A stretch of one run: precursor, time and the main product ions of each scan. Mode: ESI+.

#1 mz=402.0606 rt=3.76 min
105.9791 = 26, 107.0546 = 17, 110.0693 = 32, 120.0796 = 100, 137.9487 = 27, 141.0646 = 18, 149.0591 = 18, 159.0867 = 17, 164.9644 = 23, 166.0871 = 17, 181.9933 = 19, 208.9857 = 21, 293.0934 = 28, 350.1452 = 18

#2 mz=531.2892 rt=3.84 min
108.0274 = 13, 116.0696 = 14, 173.1258 = 13, 215.1375 = 100, 271.1048 = 12, 308.1353 = 12, 319.2318 = 12, 351.1914 = 15, 424.2242 = 12, 459.2188 = 12, 465.1204 = 13, 473.0246 = 13, 488.1082 = 13, 520.3240 = 13

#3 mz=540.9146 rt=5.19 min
152.9986 = 21, 182.0707 = 14, 202.9516 = 21, 210.0662 = 35, 352.9472 = 66, 353.9537 = 17, 354.9468 = 81, 355.9515 = 25, 379.0343 = 76, 380.0352 = 31, 381.0309 = 100, 382.0338 = 24, 538.9160 = 36, 540.9147 = 65

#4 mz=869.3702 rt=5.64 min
119.0817 = 11, 172.0525 = 11, 211.8298 = 16, 343.1212 = 10, 422.8578 = 10, 437.1914 = 100, 437.2932 = 13, 438.2006 = 33, 453.1663 = 45, 454.1646 = 16, 489.2747 = 10, 585.0858 = 10, 589.1558 = 10, 644.0046 = 10

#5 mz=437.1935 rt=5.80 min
84.0393 = 9, 95.9668 = 9, 117.0707 = 10, 119.0882 = 9, 164.9159 = 10, 173.0970 = 11, 213.1685 = 11, 217.0870 = 13, 258.9348 = 9, 294.1790 = 11, 301.1477 = 10, 303.1255 = 17, 422.8006 = 11, 437.1933 = 100

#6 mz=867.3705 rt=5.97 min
188.1291 = 10, 292.8376 = 10, 321.2383 = 10, 368.9602 = 10, 403.1699 = 9, 437.1975 = 26, 438.1990 = 13, 453.1657 = 100, 454.1634 = 11, 455.0474 = 11, 456.1913 = 12, 605.5430 = 13, 611.1323 = 12, 734.7860 = 10

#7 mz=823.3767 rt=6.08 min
301.1410 = 7, 361.7448 = 6, 407.1870 = 10, 409.1740 = 15, 409.3036 = 6, 411.1821 = 6, 437.1938 = 100, 437.2732 = 6, 438.1955 = 27, 489.3188 = 6, 497.2568 = 6, 514.1758 = 6, 676.0376 = 6, 702.9801 = 6

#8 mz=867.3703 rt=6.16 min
437.1899 = 4, 453.1683 = 100, 454.1711 = 27, 455.1672 = 11, 457.1705 = 2

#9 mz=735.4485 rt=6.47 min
164.9441 = 8, 184.0718 = 37, 184.1181 = 9, 191.1071 = 7, 296.2317 = 8, 313.1312 = 8, 319.2192 = 9, 323.2223 = 13, 340.1599 = 8, 423.2218 = 8, 437.1950 = 100, 438.1957 = 14, 518.3353 = 8, 575.3708 = 8

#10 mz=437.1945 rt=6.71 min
119.0839 = 10, 120.0817 = 11, 140.0710 = 10, 142.9550 = 11, 207.0573 = 9, 232.1598 = 14, 247.1675 = 11, 264.2759 = 11, 266.2840 = 11, 277.0943 = 9, 299.1859 = 9, 355.2299 = 10, 416.8583 = 10, 437.1942 = 100

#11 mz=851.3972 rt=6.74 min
146.9830 = 13, 184.0741 = 30, 205.2164 = 12, 284.3010 = 15, 313.1662 = 14, 313.2718 = 14, 420.2906 = 13, 437.1942 = 100, 438.1943 = 72, 442.1122 = 12, 476.2812 = 13, 577.5038 = 12, 603.5629 = 13, 808.0441 = 14

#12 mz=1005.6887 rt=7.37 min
124.9997 = 8, 184.0698 = 15, 342.3088 = 14, 429.2013 = 11, 464.3139 = 18, 482.3253 = 35, 483.3269 = 14, 504.3019 = 9, 524.3724 = 100, 525.3771 = 31, 526.2906 = 23, 526.3757 = 14, 527.2800 = 10, 546.3483 = 9

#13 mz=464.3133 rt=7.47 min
121.0597 = 19, 140.0678 = 18, 163.0198 = 17, 245.0334 = 16, 290.1395 = 20, 294.3152 = 100, 294.3669 = 17, 295.3175 = 42, 312.3230 = 36, 321.2419 = 16, 322.3231 = 20, 391.2967 = 17, 392.2881 = 24, 448.3210 = 19

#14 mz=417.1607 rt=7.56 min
99.0429 = 63, 118.0841 = 51, 125.0777 = 48, 131.0834 = 55, 137.1451 = 55, 147.0750 = 48, 147.1134 = 74, 184.0780 = 93, 215.1423 = 75, 223.0499 = 100, 229.0020 = 66, 293.1340 = 75, 359.2357 = 51, 361.1041 = 58

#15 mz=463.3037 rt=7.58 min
114.1556 = 7, 136.0762 = 7, 155.0081 = 13, 156.0714 = 12, 215.1384 = 7, 221.2161 = 7, 266.1208 = 11, 294.3167 = 100, 295.3193 = 15, 296.9033 = 7, 312.3258 = 17, 377.1654 = 7, 392.2931 = 7, 463.3014 = 69

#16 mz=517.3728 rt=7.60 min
119.0928 = 12, 121.0597 = 12, 124.1190 = 12, 133.0669 = 11, 177.9933 = 12, 186.0791 = 12, 189.1093 = 15, 191.1046 = 12, 199.0867 = 15, 264.2679 = 37, 277.1874 = 15, 293.1984 = 23, 479.0873 = 15, 517.3733 = 100

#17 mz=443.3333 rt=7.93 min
88.0777 = 13, 121.1011 = 13, 123.1176 = 15, 135.1130 = 11, 237.1659 = 15, 239.1353 = 11, 242.1740 = 14, 256.2263 = 13, 266.8796 = 11, 287.1706 = 12, 321.2060 = 12, 368.3247 = 11, 406.9181 = 13, 443.3345 = 100

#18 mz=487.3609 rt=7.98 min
105.0646 = 12, 145.0902 = 12, 165.1280 = 17, 177.0530 = 12, 184.0777 = 14, 201.0970 = 13, 213.0845 = 12, 215.0885 = 13, 276.2514 = 13, 357.0232 = 13, 381.3471 = 12, 458.3634 = 13, 460.1525 = 13, 487.3616 = 100

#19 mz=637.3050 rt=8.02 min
151.0205 = 17, 184.0723 = 65, 322.2398 = 20, 337.0249 = 37, 337.2367 = 20, 347.2667 = 21, 393.0844 = 44, 525.1812 = 30, 526.1828 = 28, 527.1977 = 17, 581.2434 = 100, 582.2441 = 65, 583.2565 = 24, 637.3030 = 38

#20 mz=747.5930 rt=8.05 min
81.0647 = 5, 138.0499 = 8, 168.0605 = 4, 184.0715 = 100, 185.0747 = 10, 339.2899 = 4, 385.2830 = 6, 386.2755 = 5, 407.2800 = 5, 603.5346 = 12, 604.5388 = 6, 605.5518 = 35, 606.5521 = 18, 607.5482 = 4

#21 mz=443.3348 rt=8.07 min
93.0661 = 4, 98.9833 = 3, 105.0809 = 3, 149.1393 = 3, 156.0800 = 3, 163.1441 = 3, 171.1126 = 3, 180.0944 = 4, 229.1199 = 3, 233.0724 = 3, 297.2825 = 4, 343.1692 = 3, 404.2480 = 3, 443.3341 = 100

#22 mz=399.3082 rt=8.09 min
109.0961 = 17, 133.0976 = 11, 149.0993 = 12, 163.1414 = 13, 171.1177 = 11, 177.1665 = 12, 184.0733 = 17, 212.1076 = 13, 222.0649 = 11, 264.2701 = 21, 296.2934 = 21, 342.2747 = 13, 393.8287 = 17, 399.3097 = 100

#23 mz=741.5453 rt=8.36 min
93.0661 = 32, 164.0061 = 24, 184.0714 = 100, 264.2707 = 21, 404.2283 = 18, 417.2280 = 20, 442.2422 = 19, 558.4821 = 35, 603.5353 = 89, 604.5421 = 22, 605.5497 = 30, 682.4780 = 28, 683.4808 = 30, 741.5494 = 29

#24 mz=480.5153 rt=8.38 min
110.0702 = 16, 129.0684 = 16, 149.0995 = 15, 158.9893 = 14, 173.1025 = 15, 228.2310 = 24, 245.1549 = 15, 254.2892 = 17, 256.2677 = 32, 270.3136 = 15, 326.2819 = 15, 436.4759 = 15, 465.3501 = 31, 480.5140 = 100

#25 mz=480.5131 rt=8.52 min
84.0814 = 16, 107.0854 = 13, 124.0792 = 13, 184.0698 = 14, 201.1874 = 15, 225.0762 = 12, 225.1030 = 12, 254.1246 = 13, 254.2831 = 32, 256.2627 = 25, 326.2961 = 12, 331.6899 = 14, 439.2254 = 12, 480.5142 = 100

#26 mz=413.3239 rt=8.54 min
94.0641 = 9, 104.9648 = 9, 111.0818 = 10, 125.0952 = 8, 136.0796 = 8, 155.0659 = 8, 157.0725 = 8, 184.0698 = 23, 186.0744 = 9, 217.1054 = 8, 253.0765 = 8, 366.3073 = 7, 411.1879 = 9, 413.3235 = 100

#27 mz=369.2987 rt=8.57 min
88.0740 = 20, 114.0895 = 15, 123.1176 = 15, 124.0853 = 19, 137.0958 = 15, 145.1045 = 17, 147.1132 = 24, 148.1179 = 15, 165.1150 = 19, 212.0903 = 16, 239.1753 = 16, 263.2679 = 16, 324.3249 = 43, 369.2968 = 100

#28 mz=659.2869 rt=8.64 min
119.0862 = 14, 135.0808 = 16, 264.2669 = 17, 332.1314 = 19, 377.0948 = 16, 387.1961 = 12, 391.1612 = 13, 433.1494 = 17, 502.5042 = 15, 520.5060 = 19, 583.2509 = 25, 584.2576 = 13, 639.3195 = 31, 659.2867 = 100

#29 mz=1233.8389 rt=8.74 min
132.1143 = 9, 157.1195 = 9, 184.0713 = 39, 204.0844 = 8, 366.1268 = 9, 379.2632 = 9, 397.4738 = 10, 627.5095 = 9, 703.5715 = 100, 703.7855 = 8, 704.5762 = 50, 705.5839 = 10, 708.1111 = 8, 725.5513 = 14

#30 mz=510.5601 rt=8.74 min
99.0544 = 15, 101.0667 = 12, 138.0516 = 14, 139.0835 = 11, 264.2650 = 11, 282.2165 = 12, 282.3136 = 25, 293.0683 = 11, 352.3961 = 13, 379.2283 = 11, 463.3381 = 12, 508.5413 = 31, 508.5701 = 20, 510.5593 = 100

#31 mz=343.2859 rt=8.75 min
86.0951 = 15, 124.9988 = 14, 137.1313 = 12, 163.1463 = 9, 184.0720 = 100, 185.0784 = 10, 187.1076 = 7, 192.1800 = 7, 240.2290 = 8, 241.2339 = 8, 256.2639 = 8, 264.2664 = 42, 265.2703 = 15, 278.2897 = 8

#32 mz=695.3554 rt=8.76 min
137.1259 = 21, 184.0711 = 49, 239.0432 = 17, 525.1810 = 18, 549.4908 = 14, 551.5111 = 15, 552.5281 = 16, 553.5296 = 16, 581.2424 = 100, 582.2419 = 20, 637.3057 = 66, 638.3090 = 29, 639.3091 = 16, 659.2827 = 54

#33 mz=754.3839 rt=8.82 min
118.0846 = 23, 120.9644 = 5, 184.0714 = 100, 186.0764 = 6, 204.0866 = 6, 264.2645 = 9, 338.2796 = 5, 339.2902 = 7, 361.2712 = 10, 362.2728 = 6, 482.5281 = 8, 581.2441 = 5, 610.5639 = 5, 611.5349 = 7

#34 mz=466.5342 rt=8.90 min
113.0958 = 6, 118.0859 = 5, 134.0913 = 7, 178.1124 = 6, 195.1401 = 6, 205.1203 = 5, 235.9489 = 6, 239.1413 = 6, 242.2801 = 7, 257.1433 = 6, 304.1631 = 6, 319.2459 = 5, 447.2427 = 8, 466.5350 = 100

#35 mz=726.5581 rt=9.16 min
95.0848 = 14, 146.9804 = 22, 184.0733 = 100, 279.2652 = 16, 337.2718 = 15, 339.2870 = 16, 365.2883 = 10, 542.4924 = 60, 543.4933 = 47, 666.4840 = 94, 667.4852 = 22, 668.4949 = 12, 726.5573 = 12, 726.5685 = 10

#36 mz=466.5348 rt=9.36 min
88.0386 = 4, 95.0848 = 3, 111.1133 = 3, 148.0914 = 3, 154.9670 = 4, 184.0724 = 5, 206.1574 = 4, 212.1397 = 3, 242.2820 = 7, 244.2748 = 3, 270.3142 = 5, 322.9793 = 4, 364.2749 = 3, 466.5359 = 100

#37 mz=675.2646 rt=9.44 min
121.0946 = 7, 184.0709 = 12, 278.1112 = 7, 288.2126 = 7, 407.1429 = 44, 408.1454 = 8, 409.1487 = 8, 460.3230 = 7, 598.2189 = 11, 655.2820 = 14, 656.2907 = 7, 672.6256 = 9, 673.6332 = 7, 675.2636 = 100

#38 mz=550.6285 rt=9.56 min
119.0798 = 15, 124.0792 = 15, 146.0521 = 16, 149.0996 = 19, 151.1503 = 18, 161.0967 = 18, 184.0698 = 16, 256.2639 = 15, 264.2711 = 18, 330.0230 = 15, 336.3655 = 16, 411.3856 = 28, 504.4231 = 19, 550.6248 = 100

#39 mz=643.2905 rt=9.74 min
118.0872 = 16, 124.0888 = 12, 136.0852 = 12, 165.1228 = 13, 184.0695 = 16, 262.2613 = 12, 264.2697 = 33, 282.3037 = 12, 283.2563 = 17, 291.2000 = 12, 334.8138 = 11, 337.1894 = 11, 641.4062 = 15, 643.2968 = 100

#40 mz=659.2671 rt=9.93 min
159.0831 = 28, 223.0539 = 27, 271.2060 = 34, 279.1139 = 41, 279.1567 = 27, 280.1229 = 30, 335.1775 = 52, 453.1212 = 25, 509.1862 = 100, 510.1892 = 36, 565.2458 = 88, 621.3076 = 53, 643.3003 = 32, 659.2697 = 51

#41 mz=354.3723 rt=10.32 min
86.0559 = 15, 88.1076 = 13, 97.0683 = 16, 102.0886 = 22, 108.0874 = 13, 109.1045 = 12, 116.1051 = 14, 133.0713 = 13, 184.0749 = 24, 205.1311 = 13, 210.1263 = 16, 254.1398 = 13, 284.2929 = 51, 354.3714 = 100

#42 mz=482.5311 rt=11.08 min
226.2513 = 8, 227.2496 = 3, 230.2474 = 3, 254.2855 = 23, 255.2881 = 4, 258.2786 = 4, 259.2868 = 5, 282.3143 = 8, 284.3000 = 3, 286.3148 = 4, 464.5175 = 16, 465.5219 = 12, 480.5493 = 20, 482.5305 = 100

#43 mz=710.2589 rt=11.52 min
125.0662 = 9, 184.0710 = 23, 184.0925 = 8, 552.3399 = 9, 607.3851 = 14, 651.2048 = 8, 667.2364 = 100, 668.2390 = 31, 668.5257 = 8, 669.2367 = 66, 670.2358 = 20, 685.2465 = 14, 708.2648 = 17, 708.4691 = 10

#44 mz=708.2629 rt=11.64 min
184.0742 = 21, 185.1038 = 7, 340.2942 = 8, 468.5347 = 7, 651.1989 = 11, 667.2371 = 100, 667.6458 = 7, 668.2367 = 46, 669.2346 = 67, 670.2393 = 20, 685.2485 = 16, 687.2546 = 10, 705.6152 = 6, 708.2654 = 17

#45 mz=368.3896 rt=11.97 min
85.0262 = 11, 95.0847 = 16, 106.0591 = 17, 106.0837 = 10, 135.0806 = 12, 135.0990 = 12, 186.1817 = 11, 214.0981 = 10, 219.2184 = 12, 280.1400 = 11, 293.2556 = 11, 324.3234 = 21, 352.1939 = 10, 368.3927 = 100

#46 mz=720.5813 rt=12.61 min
81.0664 = 6, 109.0940 = 6, 135.1176 = 9, 164.0084 = 6, 184.0724 = 100, 184.1030 = 5, 247.2098 = 5, 311.3011 = 6, 313.2767 = 11, 320.2198 = 6, 577.5195 = 34, 578.5215 = 16, 578.6938 = 6, 579.5267 = 11

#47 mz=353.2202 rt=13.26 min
119.0820 = 15, 121.0707 = 20, 124.0915 = 21, 125.0859 = 16, 131.0647 = 12, 148.0859 = 58, 149.0717 = 24, 172.0889 = 17, 172.1233 = 12, 190.1028 = 12, 193.0111 = 13, 230.1410 = 100, 231.1228 = 27, 255.1321 = 15

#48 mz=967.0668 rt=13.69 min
213.9529 = 13, 218.7714 = 13, 313.0150 = 16, 367.2017 = 14, 611.1808 = 13, 755.3160 = 21, 763.9283 = 15, 784.5699 = 14, 815.6451 = 18, 844.8607 = 17, 850.1325 = 13, 865.8356 = 16, 922.0079 = 100, 923.0054 = 48

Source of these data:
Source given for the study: Pseudomonas aeruginosa group
MS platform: maXis
Setting: pH 7.5
Health: cystic fibrosis
Material: sputum culture in artificial CF medium
Dataset: WinCF pH Experiments
